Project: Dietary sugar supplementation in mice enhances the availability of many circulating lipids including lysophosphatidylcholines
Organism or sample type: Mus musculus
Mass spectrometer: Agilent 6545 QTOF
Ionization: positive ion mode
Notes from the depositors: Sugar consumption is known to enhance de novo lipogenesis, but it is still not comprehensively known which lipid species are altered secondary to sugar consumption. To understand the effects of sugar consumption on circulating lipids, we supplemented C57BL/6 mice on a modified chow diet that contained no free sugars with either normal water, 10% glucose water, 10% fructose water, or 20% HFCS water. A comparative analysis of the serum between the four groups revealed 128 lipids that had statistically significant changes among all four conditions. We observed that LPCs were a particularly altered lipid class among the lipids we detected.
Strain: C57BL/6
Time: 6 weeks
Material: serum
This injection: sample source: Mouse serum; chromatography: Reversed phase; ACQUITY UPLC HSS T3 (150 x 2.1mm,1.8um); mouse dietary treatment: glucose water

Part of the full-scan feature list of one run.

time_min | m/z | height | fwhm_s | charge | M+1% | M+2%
3.92 | 283.2 | 2.9e2 | 4 | - | - | -
3.93 | 804.5 | 4.0e2 | 10 | - | - | -
3.93 | 672.4 | 3.3e2 | 4 | - | - | -
3.95 | 656.3 | 1.1e3 | 10 | - | - | -
3.95 | 616.5 | 2.8e2 | 2 | - | - | -
3.96 | 748.8 | 1.1e3 | 25 | - | - | -
3.96 | 756.4 | 5.9e2 | 10 | 1 | 51 | -
3.96 | 677.3 | 4.0e2 | 4 | - | - | -
3.96 | 742.4 | 1.3e3 | 10 | 1 | 36 | -
3.96 | 442.4 | 3.2e2 | 5 | - | - | -
3.98 | 423.3 | 1.0e3 | 8 | - | - | -
3.98 | 716.4 | 3.8e2 | 19 | - | - | -
3.98 | 1474.7 | 3.5e2 | 9 | - | - | -
4.00 | 444.3 | 4.1e2 | 6 | - | - | -
4.01 | 482.3 | 6.6e2 | 7 | - | - | -
4.01 | 502.3 | 5.0e2 | 13 | - | - | -
4.02 | 718.3 | 8.1e2 | 7 | - | - | -
4.02 | 412.9 | 3.4e2 | 5 | - | - | -
4.03 | 258.3 | 9.8e2 | 11 | - | - | -
4.03 | 568.4 | 4.9e2 | 10 | - | - | -
4.05 | 401.3 | 5.6e2 | 8 | - | - | -
4.05 | 760.5 | 4.2e2 | 13 | - | - | -
4.05 | 719.3 | 3.8e2 | 4 | - | - | -
4.05 | 293.3 | 3.7e2 | 5 | - | - | -
4.06 | 543.3 | 7.7e2 | 8 | - | - | -
4.06 | 848.5 | 3.7e2 | 26 | - | - | -
4.06 | 466.4 | 3.6e2 | 5 | - | - | -
4.08 | 372.3 | 4.5e2 | 7 | - | - | -
4.09 | 195.1 | 3.5e2 | 6 | - | - | -
4.11 | 524.4 | 4.6e2 | 3 | - | - | -
4.11 | 760.5 | 3.9e2 | 7 | - | - | -
4.12 | 293.3 | 5.6e2 | 5 | - | - | -
4.12 | 390.9 | 3.6e2 | 6 | - | - | -
4.13 | 474.1 | 7.1e2 | 8 | - | - | -
4.13 | 422.4 | 6.3e2 | 7 | - | - | -
4.13 | 476.1 | 4.2e2 | 4 | - | - | -
4.13 | 283.3 | 2.8e2 | 6 | - | - | -
4.14 | 303.2 | 4.4e2 | 7 | - | - | -
4.14 | 850.5 | 3.1e2 | 3 | - | - | -
4.15 | 534.3 | 8.5e2 | 8 | - | - | -
4.15 | 548.3 | 6.1e2 | 9 | - | - | -
4.15 | 357.3 | 5.2e2 | 6 | - | - | -
4.15 | 1474.7 | 3.3e2 | 4 | - | - | -
4.16 | 447.2 | 6.8e2 | 9 | - | - | -
4.17 | 588.8 | 3.2e2 | 5 | - | - | -
4.18 | 412.9 | 3.6e2 | 10 | - | - | -
4.19 | 151.1 | 5.4e2 | 8 | - | - | -
4.19 | 804.5 | 3.3e2 | 5 | - | - | -
4.19 | 892.5 | 2.8e2 | 6 | - | - | -
4.20 | 479.3 | 4.0e2 | 6 | - | - | -
4.20 | 898.6 | 3.8e2 | 11 | - | - | -
4.20 | 480.3 | 3.8e2 | 10 | - | - | -
4.20 | 501.4 | 2.8e2 | 7 | - | - | -
4.20 | 528.4 | 2.4e2 | 4 | - | - | -
4.21 | 308.3 | 5.1e2 | 6 | - | - | -
4.21 | 1166.7 | 2.7e2 | 4 | - | - | -
4.23 | 478.3 | 1.2e3 | 9 | - | - | -
4.23 | 298.3 | 4.0e2 | 3 | - | - | -
4.23 | 572.4 | 3.0e2 | 5 | - | - | -
4.23 | 529.4 | 2.7e2 | 10 | - | - | -
4.24 | 292.3 | 5.0e2 | 6 | - | - | -
4.25 | 1474.7 | 3.2e2 | 6 | - | - | -
4.26 | 716.4 | 2.9e2 | 8 | - | - | -
4.27 | 804.5 | 3.5e2 | 3 | - | - | -
4.28 | 283.3 | 2.5e2 | 3 | - | - | -
4.30 | 247.2 | 4.5e2 | 6 | - | - | -
4.30 | 1496.6 | 3.4e2 | 26 | - | - | -
4.32 | 892.5 | 3.5e2 | 8 | - | - | -
4.33 | 854.6 | 5.4e2 | 10 | - | - | -
4.33 | 990.7 | 3.5e2 | 8 | - | - | -
4.35 | 412.9 | 3.4e2 | 3 | - | - | -
4.37 | 302.3 | 4.6e2 | 4 | - | - | -
4.38 | 284.3 | 7.7e2 | 8 | - | - | -
4.39 | 810.6 | 9.3e2 | 8 | - | - | -
4.39 | 543.4 | 3.6e2 | 2 | - | - | -
4.40 | 529.4 | 9.8e2 | 13 | - | - | -
4.40 | 456.2 | 5.2e2 | 8 | - | - | -
4.41 | 412.9 | 3.9e2 | 8 | - | - | -
4.41 | 811.6 | 3.7e2 | 10 | - | - | -
4.41 | 501.4 | 3.1e2 | 4 | - | - | -
4.42 | 508.3 | 6.1e2 | 9 | - | - | -
4.42 | 327.1 | 5.8e2 | 7 | - | - | -
4.42 | 431.2 | 4.3e2 | 7 | - | - | -
4.42 | 390.9 | 3.9e2 | 8 | - | - | -
4.43 | 588.8 | 3.5e2 | 13 | - | - | -
4.43 | 1496.6 | 3.2e2 | 3 | - | - | -
4.43 | 279.2 | 3.0e2 | 6 | - | - | -
4.44 | 515.4 | 9.8e2 | 9 | 1 | 31 | -
4.45 | 331.3 | 5.0e2 | 9 | - | - | -
4.45 | 716.4 | 2.7e2 | 3 | - | - | -
4.45 | 688.5 | 6.2e2 | 16 | - | - | -
4.45 | 543.4 | 4.4e2 | 4 | - | - | -
4.45 | 639.4 | 3.8e2 | 4 | - | - | -
4.46 | 766.5 | 9.5e2 | 13 | - | - | -
4.46 | 326.4 | 4.9e2 | 11 | - | - | -
4.46 | 617.4 | 4.4e2 | 13 | - | - | -
4.46 | 530.4 | 3.8e2 | 7 | - | - | -
4.46 | 610.8 | 2.9e2 | 13 | - | - | -
4.46 | 786.8 | 2.8e2 | 8 | - | - | -
4.49 | 473.5 | 7.0e2 | 9 | - | - | -
